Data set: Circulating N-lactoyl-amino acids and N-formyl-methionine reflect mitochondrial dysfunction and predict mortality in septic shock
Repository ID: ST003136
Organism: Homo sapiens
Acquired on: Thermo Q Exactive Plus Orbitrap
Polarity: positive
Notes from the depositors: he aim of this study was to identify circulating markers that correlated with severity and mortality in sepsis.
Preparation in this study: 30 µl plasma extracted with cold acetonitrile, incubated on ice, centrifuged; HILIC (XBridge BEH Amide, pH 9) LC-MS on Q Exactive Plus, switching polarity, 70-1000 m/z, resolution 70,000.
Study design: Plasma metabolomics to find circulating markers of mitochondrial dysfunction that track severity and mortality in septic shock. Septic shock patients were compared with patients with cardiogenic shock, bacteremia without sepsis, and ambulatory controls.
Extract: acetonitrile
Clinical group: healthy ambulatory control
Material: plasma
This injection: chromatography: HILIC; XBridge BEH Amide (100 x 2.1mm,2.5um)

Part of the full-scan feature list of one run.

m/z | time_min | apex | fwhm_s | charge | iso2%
460.269 | 14.37 | 2.6e4 | 8 | - | -
151.087 | 14.37 | 2.5e4 | 25 | - | -
256.263 | 14.39 | 8.1e4 | 8 | - | -
282.279 | 14.39 | 6.4e4 | 9 | - | -
318.300 | 14.39 | 5.9e4 | 8 | - | -
218.936 | 14.41 | 3.5e4 | 71 | - | -
138.091 | 14.41 | 2.5e4 | 17 | - | -
758.569 | 14.43 | 3.5e4 | 9 | - | -
381.297 | 14.43 | 2.8e4 | 8 | - | -
125.107 | 14.46 | 1.4e5 | 9 | - | -
198.185 | 14.46 | 3.9e4 | 13 | - | -
217.083 | 14.46 | 3.2e4 | 17 | - | -
154.061 | 14.46 | 2.7e4 | 50 | - | -
142.123 | 14.48 | 1.0e5 | 20 | - | -
258.279 | 14.48 | 8.6e4 | 11 | 1 | -
172.170 | 14.48 | 3.7e4 | 9 | - | -
122.096 | 14.50 | 6.4e5 | 7 | 1 | -
156.138 | 14.50 | 4.0e4 | 16 | - | -
396.916 | 14.54 | 7.5e4 | 57 | - | -
400.887 | 14.54 | 5.5e4 | 63 | - | -
274.274 | 14.54 | 5.1e4 | 8 | - | -
278.903 | 14.54 | 5.0e4 | 86 | - | -
118.086 | 14.57 | 6.9e5 | 24 | - | -
315.068 | 14.57 | 1.0e5 | 41 | 1 | -
353.027 | 14.57 | 4.5e4 | 40 | - | -
302.940 | 14.57 | 3.9e4 | 78 | - | -
246.243 | 14.59 | 1.6e5 | 8 | 1 | -
361.020 | 14.59 | 4.6e4 | 39 | - | -
286.310 | 14.59 | 2.7e4 | 18 | - | -
242.973 | 14.61 | 3.3e4 | 42 | - | -
139.123 | 14.63 | 9.3e4 | 22 | - | -
337.049 | 14.63 | 6.1e4 | 36 | - | -
218.211 | 14.63 | 4.7e4 | 8 | - | -
304.899 | 14.65 | 4.3e4 | 72 | - | -
339.038 | 14.68 | 1.3e5 | 47 | - | -
216.099 | 14.68 | 3.1e4 | 13 | - | -
304.300 | 14.70 | 2.1e5 | 9 | 1 | -
346.310 | 14.70 | 9.3e4 | 8 | 1 | -
322.910 | 14.70 | 6.5e4 | 71 | 1 | -
219.174 | 14.70 | 4.1e4 | 7 | - | -
382.877 | 14.70 | 3.7e4 | 71 | - | -
360.127 | 14.70 | 3.3e4 | 71 | - | -
355.011 | 14.70 | 3.2e4 | 70 | - | -
233.201 | 14.70 | 2.8e4 | 10 | - | -
186.058 | 14.70 | 2.5e4 | 71 | - | -
348.326 | 14.72 | 1.2e5 | 8 | 1 | -
332.331 | 14.72 | 3.7e4 | 14 | - | -
230.248 | 14.74 | 3.2e5 | 7 | 1 | -
375.098 | 14.74 | 4.6e4 | 67 | - | -
242.284 | 14.74 | 3.3e4 | 7 | - | -
402.098 | 14.74 | 2.7e4 | 66 | - | -
219.186 | 14.74 | 2.4e4 | 9 | - | -
224.095 | 14.76 | 9.2e4 | 54 | - | -
288.087 | 14.76 | 6.0e4 | 63 | - | -
330.098 | 14.76 | 5.0e4 | 90 | - | -
270.279 | 14.76 | 3.9e4 | 8 | - | -
223.045 | 14.76 | 3.5e4 | 95 | - | -
162.907 | 14.76 | 2.6e4 | 25 | - | -
228.269 | 14.76 | 2.4e4 | 8 | - | -
111.092 | 14.78 | 1.9e5 | 49 | - | -
115.123 | 14.78 | 5.8e4 | 49 | - | -
272.295 | 14.78 | 4.7e4 | 7 | - | -
202.217 | 14.81 | 1.1e5 | 8 | - | -
277.071 | 14.81 | 2.6e4 | 84 | - | -
174.185 | 14.83 | 3.8e4 | 9 | - | -
199.108 | 14.83 | 2.7e4 | 37 | - | -
75.055 | 14.85 | 4.9e5 | 517 | - | -
317.056 | 14.85 | 3.1e5 | 58 | 1 | -
359.124 | 14.85 | 2.2e5 | 65 | - | -
337.142 | 14.85 | 1.8e5 | 109 | 1 | -
289.071 | 14.85 | 8.6e4 | 82 | - | -
391.960 | 14.85 | 8.3e4 | 42 | 1 | -
266.106 | 14.85 | 6.8e4 | 78 | - | -
275.094 | 14.85 | 6.1e4 | 76 | - | -
360.985 | 14.85 | 5.8e4 | 57 | - | -
346.131 | 14.85 | 4.2e4 | 83 | - | -
312.155 | 14.85 | 4.0e4 | 51 | - | -
290.105 | 14.85 | 3.4e4 | 63 | - | -
324.147 | 14.85 | 3.3e4 | 82 | - | -
205.170 | 14.85 | 3.2e4 | 13 | - | -
170.081 | 14.85 | 3.1e4 | 59 | - | -
210.074 | 14.85 | 2.7e4 | 55 | - | -
303.087 | 14.85 | 2.6e4 | 86 | - | -
386.124 | 14.87 | 9.1e4 | 66 | - | -
364.142 | 14.87 | 6.2e4 | 83 | - | -
408.180 | 14.87 | 5.0e4 | 59 | 1 | -
310.132 | 14.87 | 4.4e4 | 82 | - | -
278.106 | 14.87 | 3.7e4 | 78 | - | -
188.958 | 14.87 | 2.7e4 | 49 | - | -
280.121 | 14.89 | 2.6e4 | 78 | - | -
474.893 | 14.92 | 2.5e4 | 32 | - | -
191.154 | 14.94 | 1.4e5 | 16 | 1 | -
308.116 | 14.94 | 3.0e4 | 58 | - | -
165.139 | 14.96 | 6.8e4 | 12 | - | -
172.097 | 14.96 | 6.3e4 | 83 | - | -
302.982 | 14.96 | 3.5e4 | 57 | - | -
248.095 | 14.96 | 3.1e4 | 49 | - | -
630.549 | 14.96 | 2.6e4 | 13 | 1 | -
344.113 | 14.96 | 2.5e4 | 66 | - | -
130.159 | 15.00 | 4.3e5 | 8 | - | -
